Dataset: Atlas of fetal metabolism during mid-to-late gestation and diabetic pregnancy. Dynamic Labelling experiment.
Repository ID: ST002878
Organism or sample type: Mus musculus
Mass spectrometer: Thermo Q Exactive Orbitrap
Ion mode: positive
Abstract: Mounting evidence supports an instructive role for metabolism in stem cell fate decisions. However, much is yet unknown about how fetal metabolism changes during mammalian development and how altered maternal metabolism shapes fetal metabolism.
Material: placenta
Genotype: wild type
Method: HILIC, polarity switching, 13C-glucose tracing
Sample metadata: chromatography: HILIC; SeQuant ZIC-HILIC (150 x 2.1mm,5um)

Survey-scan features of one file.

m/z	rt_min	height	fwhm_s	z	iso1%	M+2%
185.1534	0.23	4.6e3	82	-	-	-
328.2013	0.23	3.1e3	16	-	-	-
292.0349	0.35	1.9e4	56	-	-	-
421.1988	0.35	3.5e3	16	-	-	-
126.0550	0.40	3.9e3	13	-	-	-
318.1540	0.40	3.8e3	79	-	-	-
426.8828	0.45	3.1e3	33	-	-	-
198.1486	0.45	2.8e3	30	-	-	-
137.0709	0.51	2.8e3	53	-	-	-
460.0338	0.56	3.2e3	46	-	-	-
148.0603	0.56	2.5e3	26	-	-	-
145.9853	0.62	3.2e3	63	-	-	-
229.1069	0.62	3.1e3	16	-	-	-
158.0963	0.62	3.1e3	37	-	-	-
131.0815	0.62	3.1e3	17	-	-	-
277.1793	0.68	3.2e3	17	-	-	-
112.1082	0.73	4.9e4	43	-	-	-
344.2272	0.73	2.8e3	30	-	-	-
88.0761	0.79	8.8e4	56	-	-	-
90.0917	0.79	6.5e4	16	-	-	-
112.0761	0.79	1.1e4	46	-	-	-
138.0912	0.79	3.7e3	76	-	-	-
187.2247	0.79	3.1e3	46	-	-	-
284.2942	0.84	3.6e3	46	-	-	-
213.1843	0.84	3.5e3	36	-	-	-
303.9024	0.84	3.3e3	39	-	-	-
314.1461	0.90	8.7e3	96	-	-	-
229.1175	0.90	3.1e3	39	-	-	-
216.1224	0.90	3.1e3	20	-	-	-
242.2222	0.95	4.4e3	43	-	-	-
278.9024	0.95	4.0e3	59	-	-	-
251.2001	0.95	3.9e3	46	-	-	-
198.1849	1.01	3.0e3	62	-	-	-
90.0917	1.06	6.2e4	20	-	-	-
81.0175	1.06	4.8e4	76	-	-	-
143.1541	1.06	1.4e4	40	-	-	-
121.9661	1.06	9.5e3	92	-	-	-
112.1258	1.06	6.5e3	16	-	-	-
112.1212	1.06	5.6e3	26	-	-	-
256.0584	1.06	4.6e3	79	-	-	-
168.1017	1.06	3.7e3	26	-	-	-
98.0715	1.06	3.0e3	26	-	-	-
154.1225	1.12	4.3e3	69	-	-	-
175.1479	1.12	4.3e3	30	-	-	-
438.1778	1.12	3.4e3	39	-	-	-
253.1541	1.12	2.9e3	50	-	-	-
266.9140	1.17	4.8e3	36	-	-	-
232.0401	1.17	4.2e3	76	-	-	-
339.6202	1.17	3.7e3	33	-	-	-
165.0909	1.17	3.2e3	20	-	-	-
315.2521	1.17	2.8e3	36	-	-	-
112.1085	1.23	4.7e4	63	-	-	-
261.1206	1.23	1.9e4	82	-	-	-
74.0606	1.23	9.9e3	96	-	-	-
284.1486	1.23	4.2e3	23	-	-	-
504.8599	1.23	4.0e3	26	-	-	-
169.1333	1.23	3.9e3	36	-	-	-
120.0556	1.23	3.7e3	66	-	-	-
236.0807	1.23	3.4e3	59	-	-	-
228.0060	1.23	3.0e3	69	-	-	-
391.9596	1.28	7.4e3	92	-	-	-
112.1250	1.28	6.5e3	43	-	-	-
206.0667	1.28	4.5e3	36	-	-	-
130.0321	1.28	3.6e3	20	-	-	-
258.1525	1.34	4.1e3	43	-	-	-
296.0510	1.34	3.8e3	43	-	-	-
318.9380	1.34	3.5e3	26	-	-	-
235.0747	1.34	2.9e3	29	-	-	-
409.2131	1.34	2.4e3	16	-	-	-
90.0918	1.39	6.3e4	26	-	-	-
212.1150	1.39	5.1e3	30	-	-	-
309.1800	1.39	4.7e3	46	-	-	-
227.0909	1.39	4.3e3	72	-	-	-
252.0246	1.39	4.2e3	43	-	-	-
316.1876	1.39	3.7e3	50	-	-	-
141.1385	1.39	3.6e3	23	-	-	-
153.0657	1.39	3.5e3	43	-	-	-
113.0962	1.39	3.4e3	50	-	-	-
356.0606	1.39	3.0e3	13	-	-	-
148.0965	1.39	2.9e3	26	-	-	-
218.1018	1.39	2.9e3	59	-	-	-
210.1852	1.39	2.8e3	33	-	-	-
95.0608	1.45	8.9e4	20	-	-	-
88.0762	1.45	8.3e4	26	-	-	-
405.1987	1.45	2.4e4	89	-	-	-
308.1959	1.45	4.9e3	16	-	-	-
150.1123	1.45	3.7e3	23	-	-	-
112.1088	1.56	3.8e4	40	-	-	-
423.1819	1.61	4.1e4	26	-	-	-
205.0858	1.71	1.1e5	27	-	-	-
193.1222	1.71	1.0e5	27	-	-	-
752.5567	1.71	7.2e4	18	-	-	-
299.3046	1.85	1.0e5	18	-	-	-
115.0755	1.85	7.1e4	21	-	-	-
90.0658	1.90	9.0e4	27	-	-	-
838.6290	1.96	9.3e4	13	-	-	-
183.1014	1.96	8.4e4	16	-	-	-
84.5085	1.96	7.1e4	28	-	-	-
136.0214	1.96	6.0e4	91	-	-	-
383.2168	2.01	1.1e5	61	-	-	-
88.0761	2.01	1.0e5	91	-	-	-
141.0908	2.01	1.0e5	16	-	-	-
166.0861	2.01	8.9e4	13	-	-	-
313.1750	2.01	7.6e4	61	-	-	-
313.1427	2.01	5.6e4	149	-	-	-
815.6969	2.01	5.1e4	13	-	-	-
725.5547	2.01	4.1e4	13	-	-	-
202.1437	2.06	1.0e5	10	-	-	-
167.1065	2.06	7.9e4	19	-	-	-
168.0687	2.06	5.7e4	162	-	-	-
185.1171	2.06	5.4e4	10	-	-	-
102.0916	2.06	3.7e4	162	-	-	-
161.0959	2.06	2.3e4	13	-	-	-
86.0969	2.12	1.1e5	16	-	-	-
185.1283	2.12	1.0e5	10	-	-	-
160.1330	2.12	1.0e5	16	-	-	-
172.0966	2.12	9.9e4	13	-	-	-
216.1227	2.12	9.9e4	10	-	-	-
156.1018	2.12	8.2e4	10	-	-	-
160.0967	2.12	8.1e4	13	-	-	-
314.1490	2.12	7.5e4	10	-	-	-
154.0861	2.12	7.5e4	16	-	-	-
126.0914	2.12	6.0e4	19	-	-	-
136.0756	2.12	5.5e4	10	-	-	-
228.1228	2.12	5.0e4	13	-	-	-
257.1490	2.12	4.5e4	48	-	-	-
174.1487	2.12	3.9e4	10	-	-	-
187.1439	2.12	3.8e4	10	-	-	-
125.1073	2.12	3.6e4	158	-	-	-
199.0963	2.12	3.6e4	10	-	-	-
151.0753	2.12	3.3e4	10	-	-	-
112.0760	2.12	3.3e4	19	-	-	-
200.1280	2.12	3.2e4	13	-	-	-
214.1434	2.12	3.1e4	16	-	-	-
198.1124	2.12	2.9e4	36	-	-	-
246.1330	2.12	2.6e4	10	-	-	-
155.0702	2.12	2.3e4	16	-	-	-
157.0970	2.12	2.3e4	29	-	-	-
186.1235	2.17	5.9e4	97	-	-	-
194.1173	2.17	5.4e4	165	-	-	-
213.0939	2.17	5.2e4	39	-	-	-
190.1072	2.17	5.1e4	162	-	-	-
423.1819	2.17	4.6e4	75	-	-	-
141.1133	2.17	4.2e4	91	-	-	-
150.0581	2.17	3.0e4	39	-	-	-
212.0866	2.22	1.0e5	36	-	-	-
212.0844	2.22	9.2e4	36	-	-	-
193.0945	2.22	8.6e4	155	-	-	-
221.1695	2.22	8.3e4	19	2	31	-
90.0918	2.22	7.9e4	171	-	-	-
192.0687	2.22	5.0e4	32	-	-	-
445.1638	2.22	4.9e4	72	-	-	-
171.1203	2.22	1.7e4	23	-	-	-
187.1264	2.22	1.6e4	136	-	-	-
147.0803	2.22	1.6e4	29	-	-	-
84.0813	2.22	1.5e4	35	-	-	-
88.0397	2.22	9.0e3	39	-	-	-
223.1076	2.22	8.8e3	13	-	-	-
304.2110	2.27	1.1e5	49	1	18	-
198.0523	2.27	5.2e4	10	-	-	-
124.1121	2.27	2.9e4	52	-	-	-
302.3049	2.27	1.7e4	13	-	-	-
129.1022	2.27	1.3e4	16	-	-	-
339.3443	2.27	1.3e4	139	-	-	-
80.0211	2.27	1.0e4	136	-	-	-
168.1494	2.27	8.3e3	29	-	-	-
518.4925	2.27	7.4e3	23	-	-	-
327.0075	2.27	7.0e3	29	-	-	-
131.1178	2.33	9.5e4	35	-	-	-
151.0963	2.33	3.9e4	26	-	-	-
243.0873	2.33	1.4e4	16	-	-	-
120.0478	2.33	8.1e3	29	-	-	-
174.0218	2.38	7.2e4	29	1	14	-
112.0508	2.38	4.6e4	26	-	-	-
112.1079	2.38	3.7e4	19	-	-	-
206.1387	2.38	2.5e4	19	-	-	-
134.0811	2.38	2.2e4	16	-	-	-
177.0318	2.38	1.8e4	23	-	-	-
105.0338	2.38	1.3e4	23	-	-	-
176.0374	2.38	8.3e3	42	-	-	-
171.0651	2.38	8.0e3	16	-	-	-
133.0317	2.38	7.2e3	23	-	-	-
208.1541	2.44	7.5e4	26	-	-	-
509.1838	2.44	3.6e4	19	-	-	-
193.1585	2.44	7.9e3	19	-	-	-
262.1433	2.44	6.8e3	32	-	-	-
112.1082	2.49	4.3e4	29	-	-	-
130.0862	2.49	4.2e4	55	-	-	-
124.0869	2.49	4.2e4	16	-	-	-
114.1188	2.49	1.9e4	146	-	-	-
402.0696	2.49	1.7e4	16	-	-	-
98.0604	2.49	1.4e4	52	-	-	-
370.1851	2.49	6.7e3	123	-	-	-
144.0654	2.55	1.1e5	52	1	10	-
190.0496	2.55	3.6e4	36	-	-	-
212.0329	2.55	2.1e4	65	-	-	-
433.3301	2.55	8.5e3	101	-	-	-
155.0813	2.55	6.9e3	26	-	-	-
112.1252	2.55	6.6e3	26	-	-	-
125.0709	2.60	4.7e4	23	-	-	-
113.1092	2.60	2.7e4	42	-	-	-
272.1851	2.60	9.4e3	49	-	-	-
103.9559	2.66	1.1e5	13	-	-	-
123.0516	2.66	1.1e5	13	-	-	-
123.9643	2.66	6.5e4	13	-	-	-
127.0501	2.66	6.0e4	23	-	-	-
105.9541	2.66	4.4e4	13	-	-	-
80.0500	2.66	1.1e4	39	-	-	-
244.9323	2.66	1.0e4	88	-	-	-
332.3303	2.71	5.9e4	23	1	30	-
170.0922	2.71	2.2e4	26	-	-	-
119.0605	2.71	1.8e4	13	-	-	-
108.0446	2.71	1.2e4	16	-	-	-
96.0447	2.71	9.3e3	13	-	-	-
285.0975	2.71	8.9e3	13	-	-	-
259.1730	2.71	7.8e3	29	-	-	-
181.0969	2.71	5.8e3	36	-	-	-
112.1085	2.76	4.7e4	39	-	-	-
112.1175	2.76	2.2e4	142	-	-	-
220.1325	2.76	2.2e4	65	-	-	-
177.0656	2.76	1.7e4	19	-	-	-
167.0925	2.76	1.6e4	23	-	-	-
154.0972	2.76	1.3e4	20	-	-	-
371.0228	2.76	1.2e4	146	-	-	-
334.3097	2.76	1.1e4	19	-	-	-
478.3207	2.76	1.0e4	16	-	-	-
344.2210	2.76	9.0e3	45	-	-	-
538.0109	2.76	8.9e3	107	-	-	-
314.3046	2.76	8.5e3	94	-	-	-
159.0762	2.82	4.6e4	16	-	-	-
148.0424	2.82	3.5e4	26	-	-	-
161.0919	2.82	1.7e4	32	-	-	-
261.1206	2.82	1.7e4	133	-	-	-
146.0721	2.82	1.4e4	32	-	-	-
247.1072	2.82	1.3e4	36	-	-	-
252.1085	2.82	1.0e4	13	-	-	-
193.1584	2.82	8.8e3	97	-	-	-
84.0449	2.82	7.3e3	91	-	-	-
258.1694	2.87	6.2e4	49	-	-	-
284.3305	2.87	3.8e4	26	1	23	-
267.1333	2.87	2.2e4	55	-	-	-
250.0929	2.87	2.0e4	16	-	-	-
205.0638	2.87	1.9e4	32	-	-	-
281.1490	2.87	1.3e4	36	-	-	-
422.1834	2.87	5.8e3	26	-	-	-
304.2991	2.93	8.6e4	23	1	30	-
206.0479	2.93	5.6e4	32	-	-	-
129.0658	2.93	5.4e4	16	-	-	-
128.9535	2.93	2.5e4	85	-	-	-
188.0916	2.93	2.3e4	32	-	-	-
147.0762	2.93	1.9e4	20	-	-	-
255.1309	2.93	1.6e4	26	-	-	-
303.1991	2.93	1.2e4	45	-	-	-
280.1536	2.93	1.2e4	20	-	-	-
166.9748	2.93	1.1e4	68	-	-	-
188.0375	2.93	1.1e4	29	-	-	-
225.1591	2.93	1.1e4	23	-	-	-
130.0651	2.93	1.0e4	39	-	-	-
300.1798	2.93	9.0e3	29	-	-	-
210.0792	2.93	7.9e3	23	-	-	-
394.0451	2.93	7.6e3	88	-	-	-
101.0600	2.93	7.5e3	88	-	-	-
121.0648	2.93	5.6e3	20	-	-	-
199.0961	2.93	5.6e3	29	-	-	-
146.0268	2.98	3.3e4	20	-	-	-
251.1384	2.98	3.2e4	30	-	-	-
253.1176	2.98	2.3e4	26	-	-	-
128.0706	2.98	2.0e4	88	-	-	-
318.2782	2.98	1.2e4	13	-	-	-
303.1447	2.98	1.2e4	20	-	-	-
233.0916	2.98	9.3e3	20	-	-	-
140.0817	2.98	8.9e3	16	-	-	-
134.0811	2.98	8.2e3	39	-	-	-
227.1387	2.98	6.1e3	59	-	-	-
149.0595	2.98	5.8e3	33	-	-	-
87.0558	2.98	5.4e3	20	-	-	-
197.1534	2.98	4.9e3	26	-	-	-
182.0809	2.98	4.4e3	43	-	-	-
101.0713	2.98	4.3e3	26	-	-	-
266.1381	3.03	6.3e4	26	1	16	-
244.1539	3.03	5.4e4	29	1	14	-
234.1332	3.03	3.0e4	36	-	-	-
204.0864	3.03	2.5e4	78	-	-	-
206.1174	3.03	1.9e4	23	-	-	-
212.1116	3.03	1.2e4	94	-	-	-
221.0953	3.03	1.0e4	30	-	-	-
382.8757	3.03	8.8e3	123	-	-	-
198.0870	3.03	8.4e3	20	-	-	-
196.0967	3.03	6.7e3	66	-	-	-
254.1070	3.03	6.6e3	53	-	-	-
268.1170	3.03	5.8e3	23	-	-	-
168.0653	3.09	9.9e4	17	-	-	-
189.1232	3.09	8.1e4	30	1	9	-
142.0861	3.09	7.8e4	26	-	-	-
204.0324	3.09	7.7e4	23	-	-	-
150.0548	3.09	7.5e4	17	-	-	-
245.1491	3.09	1.9e4	91	-	-	-
292.0349	3.09	1.3e4	49	-	-	-
286.1027	3.09	1.3e4	20	-	-	-
241.2030	3.09	1.2e4	23	-	-	-
288.1799	3.09	1.2e4	30	-	-	-
304.8989	3.09	1.1e4	123	-	-	-
279.1333	3.09	1.0e4	36	-	-	-
126.0550	3.09	8.8e3	110	-	-	-
248.1278	3.09	8.3e3	20	-	-	-
346.2214	3.09	7.4e3	53	-	-	-
112.1243	3.09	6.0e3	33	-	-	-
212.0606	3.09	5.9e3	46	-	-	-
99.0444	3.09	5.8e3	56	-	-	-
446.1664	3.09	5.5e3	56	-	-	-
270.1327	3.09	5.2e3	33	-	-	-
154.0609	3.14	4.9e4	20	-	-	-
156.1018	3.14	2.5e4	39	-	-	-
113.1092	3.14	2.2e4	13	-	-	-
269.1602	3.14	2.1e4	30	-	-	-
113.0347	3.14	1.8e4	26	-	-	-
396.9153	3.14	1.3e4	133	-	-	-
211.1438	3.14	9.5e3	33	-	-	-
209.1019	3.14	8.5e3	16	-	-	-
300.9276	3.14	6.7e3	85	-	-	-
160.0425	3.14	6.6e3	33	-	-	-
290.1955	3.14	6.1e3	23	-	-	-
294.0320	3.14	5.9e3	33	-	-	-
812.6686	3.14	5.3e3	13	-	-	-
114.1278	3.20	1.9e4	30	-	-	-
113.0711	3.20	1.3e4	104	-	-	-
280.1288	3.20	1.1e4	36	-	-	-
169.0607	3.20	1.0e4	33	-	-	-
238.1069	3.20	8.4e3	33	-	-	-
515.9858	3.20	8.0e3	62	-	-	-
377.1444	3.20	7.3e3	23	-	-	-
236.0811	3.20	4.6e3	23	-	-	-
219.1336	3.25	1.1e5	33	1	9	-
117.1023	3.25	3.5e4	17	-	-	-
206.0810	3.25	2.0e4	26	-	-	-
283.1031	3.25	1.8e4	20	-	-	-
239.1021	3.25	1.7e4	20	-	-	-
180.0877	3.25	1.4e4	23	-	-	-
110.0967	3.25	1.3e4	139	-	-	-
297.1438	3.25	1.1e4	33	-	-	-
241.1152	3.25	1.0e4	23	-	-	-
316.0680	3.25	8.3e3	107	-	-	-
276.1341	3.25	7.6e3	13	-	-	-
251.1056	3.25	6.9e3	20	-	-	-
164.0916	3.25	6.3e3	13	-	-	-
89.0795	3.25	5.5e3	26	-	-	-
95.0859	3.31	1.0e5	13	-	-	-
81.0175	3.31	5.7e4	165	-	-	-
260.1600	3.31	5.1e4	33	-	-	-
137.0457	3.31	3.9e4	36	-	-	-
312.1294	3.31	1.7e4	23	-	-	-
170.0810	3.31	1.5e4	36	-	-	-
391.9597	3.31	1.1e4	123	-	-	-
201.1231	3.31	7.6e3	33	-	-	-
245.1126	3.31	7.3e3	17	-	-	-
175.0899	3.31	7.2e3	82	-	-	-
224.0915	3.31	7.1e3	39	-	-	-
155.0814	3.31	4.2e3	30	-	-	-
134.0600	3.36	6.9e4	16	-	-	-
160.1330	3.36	3.0e4	43	-	-	-
294.1440	3.36	1.7e4	43	-	-	-
227.1022	3.36	1.1e4	117	-	-	-
319.1645	3.36	8.8e3	23	-	-	-
327.0071	3.36	8.5e3	87	-	-	-
120.0478	3.36	6.1e3	33	-	-	-
85.0279	3.36	5.7e3	39	-	-	-
154.0498	3.36	5.0e3	20	-	-	-
226.0817	3.42	1.8e4	26	-	-	-
310.1642	3.42	1.5e4	33	-	-	-
243.1334	3.42	1.1e4	49	-	-	-
218.1101	3.42	5.8e3	46	-	-	-
150.1124	3.47	8.6e4	16	-	-	-
256.1175	3.47	6.1e4	29	1	14	-
111.0555	3.47	2.7e4	152	-	-	-
74.0606	3.47	1.9e4	127	-	-	-
479.1907	3.47	1.6e4	23	-	-	-
237.1228	3.47	1.4e4	30	-	-	-
372.0766	3.47	1.3e4	23	-	-	-
269.1003	3.47	8.3e3	16	-	-	-
213.0301	3.47	7.7e3	16	-	-	-
176.0374	3.47	7.2e3	20	-	-	-
125.0822	3.47	6.6e3	23	-	-	-
238.1795	3.47	4.9e3	39	-	-	-
113.1092	3.53	2.5e4	20	-	-	-
246.1138	3.53	2.0e4	26	-	-	-
257.1128	3.53	1.8e4	20	-	-	-
302.1591	3.53	1.6e4	30	-	-	-
217.1177	3.53	1.2e4	87	-	-	-
224.0735	3.53	1.1e4	20	-	-	-
174.0218	3.53	1.1e4	29	-	-	-
239.0633	3.53	9.1e3	20	-	-	-
268.1264	3.53	8.2e3	20	-	-	-
214.1435	3.53	6.9e3	26	-	-	-
322.9093	3.53	6.5e3	85	-	-	-
173.0378	3.53	6.2e3	30	-	-	-
406.2212	3.53	5.2e3	36	-	-	-
206.0669	3.53	4.3e3	26	-	-	-
202.1072	3.58	1.1e5	26	1	9	-
184.0967	3.58	4.9e4	30	-	-	-
124.0393	3.58	2.6e4	23	-	-	-
